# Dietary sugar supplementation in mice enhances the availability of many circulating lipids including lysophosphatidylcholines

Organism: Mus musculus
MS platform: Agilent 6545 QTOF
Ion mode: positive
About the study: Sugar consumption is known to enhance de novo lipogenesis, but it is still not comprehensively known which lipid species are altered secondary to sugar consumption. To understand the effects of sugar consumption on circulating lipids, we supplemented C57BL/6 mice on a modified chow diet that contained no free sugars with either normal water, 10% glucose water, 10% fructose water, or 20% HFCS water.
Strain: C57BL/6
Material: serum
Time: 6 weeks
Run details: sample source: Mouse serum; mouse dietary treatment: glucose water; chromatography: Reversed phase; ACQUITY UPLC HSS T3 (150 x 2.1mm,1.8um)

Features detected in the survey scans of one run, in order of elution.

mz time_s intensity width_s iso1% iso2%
748.5 1251 3.8e2 23 - -
284.3 1251 3.4e2 14 - -
723.7 1252 5.4e2 4 - -
604.6 1252 8.9e2 5 35 -
743.6 1254 3.5e2 7 - -
698.6 1256 5.8e2 10 - -
703.6 1256 1.1e3 9 49 -
768.7 1256 6.4e2 10 - -
624.6 1256 4.7e2 23 - -
699.6 1257 2.9e2 9 - -
576.5 1259 7.6e2 6 - -
597.5 1259 3.6e2 3 - -
512.5 1262 5.3e2 5 - -
713.7 1262 3.0e2 4 - -
284.3 1263 2.9e2 3 - -
216.9 1264 4.4e2 16 - -
727.5 1265 9.5e2 12 - -
705.5 1265 9.0e2 13 57 -
663.5 1265 4.7e2 19 - -
749.5 1265 3.4e2 6 - -
672.6 1265 6.8e2 3 - -
752.6 1265 6.0e2 15 - -
722.5 1265 5.6e2 15 - -
908.6 1266 2.8e2 4 - -
650.6 1266 7.0e2 5 - -
673.6 1267 4.5e2 5 - -
716.4 1267 4.1e2 9 - -
808.6 1267 5.9e2 16 - -
723.5 1269 3.7e2 11 - -
646.6 1269 4.8e2 4 - -
284.3 1270 3.2e2 4 - -
288.9 1271 3.9e2 7 - -
766.6 1271 3.6e2 7 - -
716.4 1272 3.8e2 12 - -
722.6 1272 3.8e2 6 - -
668.6 1272 3.0e2 2 - -
792.7 1273 6.2e2 10 - -
663.5 1273 3.2e2 4 - -
723.6 1273 4.8e2 8 - -
749.5 1274 1.3e3 7 - -
729.6 1274 3.5e2 6 - -
744.6 1274 8.9e2 4 63 -
678.5 1275 2.7e2 3 - -
618.6 1275 5.4e2 5 - -
820.6 1275 5.1e2 8 - -
690.6 1275 3.7e2 4 - -
723.7 1276 8.0e2 4 - -
227.0 1276 6.9e2 21 - -
765.6 1276 4.8e2 6 - -
429.4 1276 4.5e2 4 - -
748.5 1276 3.9e2 11 - -
636.6 1276 1.4e3 5 42 -
737.8 1277 3.7e2 4 - -
616.5 1277 5.3e2 273 - -
705.6 1277 4.7e2 3 - -
724.7 1277 4.1e2 5 - -
820.6 1278 6.0e2 2 77 -
704.6 1278 1.0e3 3 46 -
484.4 1278 4.6e2 92 - -
284.3 1278 3.7e2 3 - -
369.4 1279 1.2e3 7 - -
781.7 1279 4.9e2 6 - -
701.6 1279 1.6e3 6 47 -
698.6 1279 5.6e2 8 - -
752.6 1279 2.7e2 3 - -
293.2 1280 8.2e2 5 - -
288.9 1280 4.2e2 19 - -
780.7 1280 9.9e2 6 - -
768.7 1281 1.2e3 7 58 -
820.6 1281 8.0e2 6 - -
782.7 1281 5.5e2 6 - -
672.4 1281 2.9e2 8 - -
283.3 1282 9.8e2 41 - -
725.5 1282 3.1e2 3 - -
647.6 1286 9.2e2 6 49 -
752.6 1286 3.0e2 4 - -
641.5 1287 9.7e2 5 43 -
529.5 1287 9.3e2 6 35 -
657.5 1287 3.2e2 4 - -
820.6 1287 4.1e2 3 - -
748.5 1291 3.8e2 8 - -
671.5 1293 6.0e2 5 66 -
631.6 1294 2.8e2 3 - -
440.4 1295 3.4e2 7 - -
716.4 1296 3.6e2 10 - -
216.9 1297 3.8e2 12 - -
737.8 1298 1.6e3 5 - -
751.8 1298 7.3e2 6 58 -
632.6 1299 1.0e3 5 55 -
688.6 1299 4.0e2 4 - -
288.9 1299 3.7e2 14 - -
651.6 1299 1.2e3 6 - -
738.8 1299 7.5e2 6 - -
284.3 1305 3.7e2 8 - -
748.5 1305 2.5e2 10 - -
383.3 1306 5.6e2 7 - -
701.6 1307 8.5e2 5 50 -
766.7 1307 1.3e3 6 57 -
780.7 1307 4.6e2 5 - -
216.9 1307 3.7e2 20 - -
696.6 1308 4.6e2 8 - -
868.7 1308 3.4e2 3 - -
734.6 1311 4.5e2 7 66 -
652.7 1312 3.9e2 3 - -
284.3 1312 3.2e2 4 - -
752.6 1312 2.4e2 5 - -
695.6 1313 4.2e2 3 - -
748.5 1313 3.1e2 9 - -
783.6 1314 7.5e2 7 71 -
674.6 1314 2.9e2 4 - -
288.9 1320 3.7e2 12 - -
672.6 1321 5.5e2 4 - -
728.5 1321 3.5e2 6 - -
727.5 1322 5.2e2 9 - -
936.3 1323 9.8e2 6 52 -
776.7 1323 8.7e2 8 53 -
669.5 1323 4.0e2 3 - -
369.4 1324 1.2e3 9 - -
671.6 1324 9.7e2 8 56 -
370.4 1324 5.1e2 20 - -
383.3 1326 6.3e2 6 - -
940.7 1326 5.1e2 11 - -
748.5 1326 3.9e2 6 - -
733.6 1327 5.2e2 6 - -
946.7 1327 3.2e2 3 - -
996.7 1328 3.4e2 4 - -
798.7 1328 6.0e2 7 - -
216.9 1329 3.4e2 12 - -
995.7 1330 4.4e2 5 - -
990.8 1330 4.6e2 4 75 -
701.5 1331 3.7e2 3 - -
724.7 1331 3.7e2 4 - -
284.3 1331 3.4e2 9 - -
716.4 1331 3.2e2 5 - -
367.3 1331 4.4e2 15 - -
766.7 1332 5.2e2 5 - -
945.7 1332 4.7e2 12 56 -
941.7 1332 3.4e2 10 - -
283.3 1333 8.7e2 56 - -
752.7 1335 4.2e2 6 64 -
659.6 1335 3.6e2 6 - -
773.6 1336 3.8e2 3 - -
688.6 1337 9.1e2 12 - -
779.7 1337 4.2e2 2 - -
716.4 1337 3.5e2 4 - -
980.6 1337 2.5e2 3 - -
757.6 1337 1.6e3 5 45 -
971.7 1337 1.0e3 11 78 -
966.8 1338 1.4e3 10 67 -
833.6 1338 7.2e2 7 - -
623.5 1338 4.3e2 3 - -
987.7 1338 3.7e2 9 - -
822.7 1338 4.9e2 4 68 -
795.6 1339 1.1e3 5 65 -
839.7 1339 9.2e2 6 71 -
882.7 1340 1.7e3 6 67 23
834.6 1340 5.3e2 6 - -
853.7 1340 4.5e2 6 80 -
197.1 1340 4.2e2 4 - -
1021.7 1340 4.1e2 4 71 -
788.7 1341 1.3e3 6 62 -
1016.8 1341 5.4e2 4 78 -
319.2 1341 4.5e2 3 - -
709.6 1342 1.4e3 6 46 30
921.7 1342 7.4e2 11 - -
917.7 1343 5.4e2 11 - -
484.4 1344 4.3e2 4 - -
922.7 1344 5.4e2 9 - -
890.7 1345 3.5e2 5 - -
916.7 1345 8.9e2 9 - -
663.5 1347 3.7e2 2 - -
1013.7 1348 8.2e2 6 66 -
1062.9 1348 5.9e2 5 - -
757.6 1349 4.4e2 4 - -
766.7 1349 4.2e2 4 - -
752.7 1349 8.8e2 3 - -
515.4 1349 3.6e2 6 - -
980.3 1350 1.5e3 6 - -
1063.9 1350 4.5e2 6 - -
840.7 1350 3.4e2 6 - -
440.4 1350 3.1e2 17 - -
981.3 1350 1.5e3 5 84 -
774.7 1350 1.5e3 6 - -
687.6 1350 8.0e2 6 - -
367.3 1350 4.7e2 5 - -
709.6 1351 1.0e3 7 53 -
1007.3 1351 9.5e2 5 98 -
1012.8 1351 9.1e2 9 - -
788.7 1351 6.1e2 6 69 -
949.7 1351 5.3e2 8 - -
284.3 1351 4.0e2 11 - -
663.6 1351 1.1e3 5 58 -
369.4 1351 1.1e3 7 32 -
964.7 1351 5.3e2 8 - -
295.2 1352 1.0e3 6 - -
686.6 1352 9.3e2 8 - -
277.2 1352 5.0e2 6 - -
735.6 1352 4.5e2 4 - -
1027.9 1352 2.4e2 4 - -
917.7 1352 3.2e2 4 - -
